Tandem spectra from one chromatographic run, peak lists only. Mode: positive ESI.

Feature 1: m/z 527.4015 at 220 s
| m/z | rel. int. |
|---|---|
| 527.404 | 999 |
| 519.393 | 50 |
| 518.891 | 412 |
| 510.445 | 21 |
| 510.385 | 26 |
| 392.749 | 28 |
| 384.236 | 47 |
| 341.337 | 31 |
| 309.188 | 17 |
| 221.138 | 28 |
| 177.111 | 51 |
| 133.085 | 70 |
| 89.061 | 55 |

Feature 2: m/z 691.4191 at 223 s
| m/z | rel. int. |
|---|---|
| 691.416 | 346 |
| 413.265 | 999 |
| 301.139 | 326 |

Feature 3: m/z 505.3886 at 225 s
| m/z | rel. int. |
|---|---|
| 505.390 | 999 |
| 503.319 | 21 |
| 497.383 | 64 |
| 496.874 | 369 |
| 488.362 | 52 |
| 470.358 | 28 |
| 459.274 | 24 |
| 392.286 | 16 |
| 385.379 | 18 |
| 362.222 | 55 |
| 353.215 | 15 |
| 341.341 | 28 |
| 309.185 | 25 |
| 265.167 | 15 |
| 221.136 | 23 |
| 177.110 | 50 |
| 149.023 | 16 |
| 133.085 | 68 |
| 115.086 | 18 |
| 89.061 | 49 |

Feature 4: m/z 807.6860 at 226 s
| m/z | rel. int. |
|---|---|
| 807.683 | 999 |
| 790.488 | 44 |
| 789.559 | 14 |
| 749.574 | 41 |
| 747.453 | 17 |
| 747.423 | 15 |
| 747.367 | 22 |
| 745.678 | 12 |
| 720.451 | 15 |
| 687.431 | 20 |
| 687.405 | 29 |
| 666.492 | 16 |
| 425.354 | 13 |
| 417.369 | 66 |
| 416.276 | 12 |
| 414.270 | 42 |
| 413.284 | 13 |
| 407.352 | 297 |
| 407.305 | 29 |
| 392.292 | 12 |
| 184.074 | 34 |

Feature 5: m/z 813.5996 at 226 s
| m/z | rel. int. |
|---|---|
| 795.534 | 57 |
| 795.501 | 45 |
| 628.536 | 124 |
| 413.265 | 999 |
| 184.076 | 62 |

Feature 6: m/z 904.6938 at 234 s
| m/z | rel. int. |
|---|---|
| 904.687 | 415 |
| 888.385 | 168 |
| 887.375 | 999 |
| 809.332 | 42 |
| 769.296 | 57 |

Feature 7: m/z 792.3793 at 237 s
| m/z | rel. int. |
|---|---|
| 792.381 | 167 |
| 775.349 | 999 |
| 697.305 | 92 |
| 657.275 | 82 |
| 607.553 | 53 |

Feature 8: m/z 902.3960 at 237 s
| m/z | rel. int. |
|---|---|
| 902.393 | 123 |
| 887.325 | 66 |
| 886.367 | 400 |
| 885.366 | 999 |
| 807.320 | 120 |
| 767.289 | 144 |
| 689.242 | 63 |
| 649.211 | 57 |

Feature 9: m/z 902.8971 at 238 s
| m/z | rel. int. |
|---|---|
| 902.897 | 40 |
| 887.372 | 107 |
| 886.370 | 999 |
| 885.367 | 696 |
| 808.325 | 80 |
| 807.322 | 53 |
| 768.293 | 96 |
| 767.290 | 76 |

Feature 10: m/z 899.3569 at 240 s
| m/z | rel. int. |
|---|---|
| 899.356 | 480 |
| 892.398 | 109 |
| 892.357 | 162 |
| 891.431 | 66 |
| 891.384 | 999 |
| 885.376 | 102 |
| 882.529 | 91 |
| 622.530 | 86 |

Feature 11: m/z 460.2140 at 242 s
| m/z | rel. int. |
|---|---|
| 460.212 | 999 |
| 455.100 | 48 |
| 443.392 | 68 |
| 443.340 | 108 |
| 425.390 | 159 |
| 425.351 | 53 |
| 425.325 | 229 |
| 417.092 | 118 |
| 413.054 | 92 |
| 407.381 | 52 |
| 397.162 | 64 |
| 377.060 | 206 |
| 377.030 | 56 |
| 375.132 | 87 |
| 337.029 | 69 |
| 317.087 | 46 |
| 315.120 | 137 |
| 283.257 | 54 |
| 279.078 | 59 |
| 149.134 | 71 |
| 147.119 | 70 |
| 120.091 | 85 |
| 119.086 | 793 |
| 91.056 | 312 |

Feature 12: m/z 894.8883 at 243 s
| m/z | rel. int. |
|---|---|
| 894.881 | 80 |
| 887.376 | 500 |
| 886.370 | 999 |
| 885.368 | 546 |
| 808.328 | 40 |
| 768.280 | 54 |

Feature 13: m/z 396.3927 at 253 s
| m/z | rel. int. |
|---|---|
| 396.394 | 999 |
| 379.360 | 66 |
| 379.318 | 68 |
| 379.250 | 43 |
| 361.300 | 59 |
| 338.351 | 40 |
| 295.190 | 55 |
| 118.086 | 44 |
| 59.063 | 835 |

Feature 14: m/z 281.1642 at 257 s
| m/z | rel. int. |
|---|---|
| 281.167 | 197 |
| 207.091 | 145 |
| 206.087 | 54 |
| 151.028 | 999 |
| 150.026 | 520 |
| 149.023 | 560 |
| 123.033 | 50 |
| 121.030 | 52 |

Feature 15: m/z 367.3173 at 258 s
| m/z | rel. int. |
|---|---|
| 367.319 | 999 |
| 89.116 | 64 |
| 88.112 | 218 |

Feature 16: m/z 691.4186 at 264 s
| m/z | rel. int. |
|---|---|
| 691.417 | 348 |
| 413.266 | 999 |
| 301.140 | 309 |

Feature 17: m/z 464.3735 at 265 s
| m/z | rel. int. |
|---|---|
| 464.370 | 999 |
| 447.417 | 27 |
| 447.403 | 204 |
| 447.119 | 27 |
| 446.393 | 36 |
| 446.381 | 45 |
| 429.346 | 45 |
| 429.336 | 27 |
| 419.301 | 35 |
| 404.365 | 17 |
| 404.352 | 26 |
| 404.303 | 26 |
| 386.350 | 25 |
| 301.146 | 22 |
| 177.111 | 34 |
| 171.138 | 31 |
| 149.016 | 16 |
| 88.112 | 20 |
| 74.098 | 388 |

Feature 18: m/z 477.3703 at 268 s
| m/z | rel. int. |
|---|---|
| 477.370 | 999 |
| 460.444 | 29 |
| 460.288 | 20 |
| 459.435 | 73 |
| 459.401 | 20 |
| 445.365 | 67 |
| 442.327 | 48 |
| 436.316 | 10 |
| 417.328 | 28 |
| 404.379 | 64 |
| 394.246 | 18 |
| 391.282 | 54 |
| 338.347 | 75 |
| 321.320 | 49 |
| 301.166 | 24 |
| 301.140 | 16 |
| 149.022 | 22 |
| 129.054 | 16 |
| 123.112 | 15 |
| 123.044 | 10 |
| 121.104 | 20 |
| 102.129 | 30 |
| 86.074 | 16 |
| 84.078 | 13 |
| 59.062 | 142 |

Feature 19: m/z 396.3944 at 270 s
| m/z | rel. int. |
|---|---|
| 396.394 | 999 |
| 379.349 | 120 |
| 59.063 | 825 |

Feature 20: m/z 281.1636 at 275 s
| m/z | rel. int. |
|---|---|
| 281.165 | 257 |
| 207.092 | 193 |
| 206.089 | 83 |
| 151.027 | 999 |
| 150.026 | 779 |
| 149.022 | 605 |
| 121.030 | 46 |

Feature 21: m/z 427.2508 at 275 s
| m/z | rel. int. |
|---|---|
| 427.252 | 999 |
| 410.424 | 9 |
| 410.371 | 13 |
| 410.353 | 32 |
| 409.363 | 13 |
| 409.264 | 17 |
| 392.218 | 13 |
| 383.193 | 17 |
| 261.089 | 10 |
| 261.082 | 15 |
| 247.062 | 136 |
| 194.992 | 27 |
| 192.994 | 9 |
| 184.078 | 9 |
| 180.972 | 11 |
| 179.000 | 210 |
| 164.984 | 114 |
| 123.037 | 14 |
| 111.041 | 17 |
| 105.026 | 17 |
| 101.099 | 11 |

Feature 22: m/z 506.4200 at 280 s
| m/z | rel. int. |
|---|---|
| 506.427 | 999 |
| 504.890 | 29 |
| 489.322 | 80 |
| 489.308 | 63 |
| 488.443 | 49 |
| 433.387 | 289 |
| 433.255 | 115 |
| 432.397 | 63 |
| 377.188 | 71 |
| 367.343 | 92 |
| 123.116 | 39 |
| 88.113 | 688 |

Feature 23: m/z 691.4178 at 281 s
| m/z | rel. int. |
|---|---|
| 691.420 | 342 |
| 413.265 | 999 |
| 301.141 | 308 |

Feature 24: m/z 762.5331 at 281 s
| m/z | rel. int. |
|---|---|
| 762.539 | 999 |
| 745.544 | 45 |
| 745.505 | 139 |
| 745.472 | 33 |
| 744.583 | 41 |
| 744.538 | 24 |
| 727.503 | 58 |
| 704.516 | 35 |
| 577.518 | 150 |
| 573.489 | 25 |
| 413.280 | 23 |
| 363.288 | 22 |
| 339.294 | 28 |
| 337.276 | 491 |
| 335.258 | 25 |
| 313.274 | 35 |
| 311.258 | 390 |
| 184.072 | 98 |

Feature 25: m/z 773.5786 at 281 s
| m/z | rel. int. |
|---|---|
| 773.576 | 999 |
| 755.543 | 12 |
| 714.503 | 213 |
| 590.510 | 241 |
| 568.530 | 11 |

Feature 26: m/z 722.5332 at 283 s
| m/z | rel. int. |
|---|---|
| 722.525 | 999 |
| 664.493 | 346 |
| 663.388 | 18 |
| 496.340 | 60 |
| 468.316 | 17 |
| 184.073 | 159 |

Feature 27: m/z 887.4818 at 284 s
| m/z | rel. int. |
|---|---|
| 887.481 | 80 |
| 870.536 | 695 |
| 852.521 | 209 |
| 698.522 | 67 |
| 388.294 | 959 |
| 387.290 | 999 |
| 386.278 | 809 |
| 385.274 | 845 |

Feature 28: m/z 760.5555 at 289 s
| m/z | rel. int. |
|---|---|
| 760.565 | 999 |
| 743.492 | 21 |
| 742.570 | 99 |
| 742.527 | 25 |
| 742.483 | 13 |
| 702.499 | 220 |
| 619.525 | 126 |
| 601.520 | 81 |
| 575.498 | 13 |
| 571.470 | 73 |
| 184.073 | 167 |

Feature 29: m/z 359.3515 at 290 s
| m/z | rel. int. |
|---|---|
| 342.310 | 118 |
| 342.207 | 79 |
| 342.149 | 158 |
| 342.098 | 999 |
| 341.320 | 354 |
| 341.296 | 79 |
| 324.292 | 115 |
| 301.140 | 520 |
| 301.127 | 74 |
| 298.940 | 74 |
| 276.103 | 177 |
| 256.965 | 120 |
| 230.040 | 97 |
| 163.079 | 245 |
| 121.099 | 176 |
| 119.087 | 116 |
| 107.072 | 238 |
| 89.061 | 111 |
| 88.113 | 80 |
| 59.062 | 159 |

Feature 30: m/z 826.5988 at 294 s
| m/z | rel. int. |
|---|---|
| 826.591 | 999 |
| 808.582 | 284 |
| 419.313 | 58 |
| 391.286 | 65 |
| 184.072 | 133 |
| 149.023 | 14 |

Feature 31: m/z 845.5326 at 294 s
| m/z | rel. int. |
|---|---|
| 845.541 | 999 |
| 842.977 | 8 |
| 836.537 | 10 |
| 827.578 | 11 |
| 827.532 | 18 |
| 827.502 | 31 |
| 809.538 | 13 |
| 801.531 | 10 |
| 787.566 | 35 |
| 787.539 | 12 |
| 786.485 | 28 |
| 786.463 | 14 |
| 673.515 | 7 |
| 662.488 | 25 |
| 662.467 | 19 |
| 517.476 | 8 |
| 509.215 | 8 |
| 458.234 | 14 |
| 455.304 | 8 |
| 413.260 | 24 |
| 388.293 | 7 |
| 387.328 | 10 |
| 387.287 | 168 |
| 385.273 | 71 |
| 363.290 | 114 |
| 361.275 | 140 |
| 285.221 | 9 |
| 184.070 | 20 |

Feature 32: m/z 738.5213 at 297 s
| m/z | rel. int. |
|---|---|
| 721.501 | 638 |
| 703.492 | 165 |
| 597.486 | 86 |
| 549.492 | 84 |
| 375.248 | 83 |
| 339.290 | 338 |
| 313.273 | 999 |
| 311.258 | 910 |
| 285.242 | 284 |
| 184.072 | 49 |

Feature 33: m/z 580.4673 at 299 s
| m/z | rel. int. |
|---|---|
| 580.467 | 999 |
| 302.143 | 355 |
| 301.140 | 288 |
| 59.063 | 54 |

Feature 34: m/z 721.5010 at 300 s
| m/z | rel. int. |
|---|---|
| 719.201 | 60 |
| 703.577 | 70 |
| 663.515 | 411 |
| 661.491 | 129 |
| 661.473 | 72 |
| 661.451 | 254 |
| 661.397 | 72 |
| 634.457 | 98 |
| 606.561 | 338 |
| 580.488 | 106 |
| 536.483 | 233 |
| 536.464 | 113 |
| 535.479 | 74 |
| 489.363 | 64 |
| 451.218 | 59 |
| 443.308 | 81 |
| 442.303 | 85 |
| 392.287 | 98 |
| 391.288 | 82 |
| 339.290 | 236 |
| 314.149 | 103 |
| 313.274 | 999 |
| 313.137 | 102 |
| 311.259 | 782 |
| 285.242 | 97 |
| 185.077 | 55 |
| 184.073 | 340 |
| 149.024 | 65 |

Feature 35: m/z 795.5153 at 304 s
| m/z | rel. int. |
|---|---|
| 795.522 | 999 |
| 778.604 | 20 |
| 777.535 | 51 |
| 777.498 | 51 |
| 759.518 | 19 |
| 759.491 | 27 |
| 737.572 | 22 |
| 737.544 | 27 |
| 737.508 | 114 |
| 736.459 | 18 |
| 697.518 | 35 |
| 678.507 | 47 |
| 623.506 | 36 |
| 610.498 | 26 |
| 517.470 | 221 |
| 385.272 | 274 |
| 313.275 | 438 |
| 184.073 | 27 |

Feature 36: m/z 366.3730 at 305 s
| m/z | rel. int. |
|---|---|
| 366.371 | 504 |
| 284.295 | 218 |
| 88.113 | 999 |

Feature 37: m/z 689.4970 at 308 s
| m/z | rel. int. |
|---|---|
| 679.507 | 133 |
| 678.506 | 999 |
| 641.430 | 151 |
| 641.404 | 68 |
| 517.418 | 73 |
| 184.072 | 278 |

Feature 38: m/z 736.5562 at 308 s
| m/z | rel. int. |
|---|---|
| 736.563 | 252 |
| 678.508 | 999 |
| 184.073 | 182 |

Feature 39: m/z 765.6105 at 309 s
| m/z | rel. int. |
|---|---|
| 748.520 | 581 |
| 730.521 | 172 |
| 706.541 | 41 |
| 678.506 | 999 |
| 624.508 | 42 |
| 576.498 | 50 |
| 340.291 | 409 |
| 339.290 | 374 |
| 338.277 | 178 |
| 337.276 | 180 |
| 314.277 | 194 |
| 313.273 | 242 |
| 312.261 | 280 |
| 311.256 | 371 |
| 184.073 | 156 |

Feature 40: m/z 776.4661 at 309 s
| m/z | rel. int. |
|---|---|
| 776.469 | 914 |
| 758.577 | 93 |
| 718.528 | 134 |
| 716.453 | 211 |
| 681.533 | 59 |
| 593.477 | 69 |
| 522.357 | 114 |
| 478.329 | 56 |
| 450.291 | 55 |
| 422.265 | 65 |
| 383.238 | 50 |
| 184.072 | 999 |

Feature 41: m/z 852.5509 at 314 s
| m/z | rel. int. |
|---|---|
| 835.533 | 149 |
| 834.594 | 225 |
| 575.502 | 999 |
| 184.073 | 112 |

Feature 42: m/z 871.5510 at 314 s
| m/z | rel. int. |
|---|---|
| 871.550 | 999 |
| 853.558 | 30 |
| 853.520 | 23 |
| 835.628 | 9 |
| 835.524 | 10 |
| 813.606 | 33 |
| 813.555 | 8 |
| 811.485 | 98 |
| 811.449 | 33 |
| 784.569 | 10 |
| 726.490 | 15 |
| 699.538 | 18 |
| 611.518 | 17 |
| 533.506 | 15 |
| 532.497 | 32 |
| 531.485 | 35 |
| 520.489 | 76 |
| 519.490 | 85 |
| 510.263 | 16 |
| 509.277 | 11 |
| 483.238 | 11 |
| 482.229 | 12 |
| 455.180 | 17 |
| 390.308 | 9 |
| 389.305 | 166 |
| 387.289 | 38 |
| 385.273 | 106 |
| 184.071 | 22 |

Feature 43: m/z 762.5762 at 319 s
| m/z | rel. int. |
|---|---|
| 762.574 | 240 |
| 704.520 | 999 |
| 184.073 | 157 |

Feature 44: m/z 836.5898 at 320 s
| m/z | rel. int. |
|---|---|
| 836.590 | 352 |
| 778.538 | 999 |
| 651.530 | 40 |
| 576.508 | 52 |
| 184.072 | 126 |

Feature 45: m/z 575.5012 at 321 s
| m/z | rel. int. |
|---|---|
| 575.501 | 999 |
| 558.465 | 20 |
| 540.462 | 23 |
| 528.424 | 10 |
| 522.459 | 31 |
| 313.270 | 16 |
| 296.190 | 17 |
| 283.226 | 8 |
| 280.164 | 199 |
| 279.158 | 188 |
| 206.088 | 43 |
| 205.084 | 91 |
| 150.025 | 60 |
| 149.024 | 129 |

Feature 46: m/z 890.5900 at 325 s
| m/z | rel. int. |
|---|---|
| 890.599 | 999 |
| 873.567 | 480 |
| 855.552 | 273 |
| 832.582 | 43 |
| 701.545 | 50 |
| 613.518 | 215 |
| 415.317 | 46 |
| 391.317 | 190 |
| 389.304 | 979 |
| 388.295 | 40 |
| 387.289 | 909 |
| 385.273 | 172 |

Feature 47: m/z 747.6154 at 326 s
| m/z | rel. int. |
|---|---|
| 689.559 | 999 |
| 575.506 | 230 |
| 184.073 | 282 |

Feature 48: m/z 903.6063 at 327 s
| m/z | rel. int. |
|---|---|
| 886.555 | 194 |
| 626.523 | 999 |
| 625.520 | 192 |

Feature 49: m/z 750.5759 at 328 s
| m/z | rel. int. |
|---|---|
| 750.569 | 334 |
| 692.523 | 999 |
| 184.073 | 175 |

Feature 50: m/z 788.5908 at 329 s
| m/z | rel. int. |
|---|---|
| 788.583 | 258 |
| 771.517 | 63 |
| 730.539 | 999 |
| 599.504 | 525 |
| 184.073 | 140 |

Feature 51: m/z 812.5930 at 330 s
| m/z | rel. int. |
|---|---|
| 754.540 | 999 |
| 627.526 | 374 |
| 626.521 | 65 |
| 625.522 | 46 |
| 184.073 | 137 |

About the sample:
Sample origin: Mus musculus
Treatment: BSA (control)
Genotype: RAGE knockout
Material: macrophages
Method: QTOF positive mode
Title: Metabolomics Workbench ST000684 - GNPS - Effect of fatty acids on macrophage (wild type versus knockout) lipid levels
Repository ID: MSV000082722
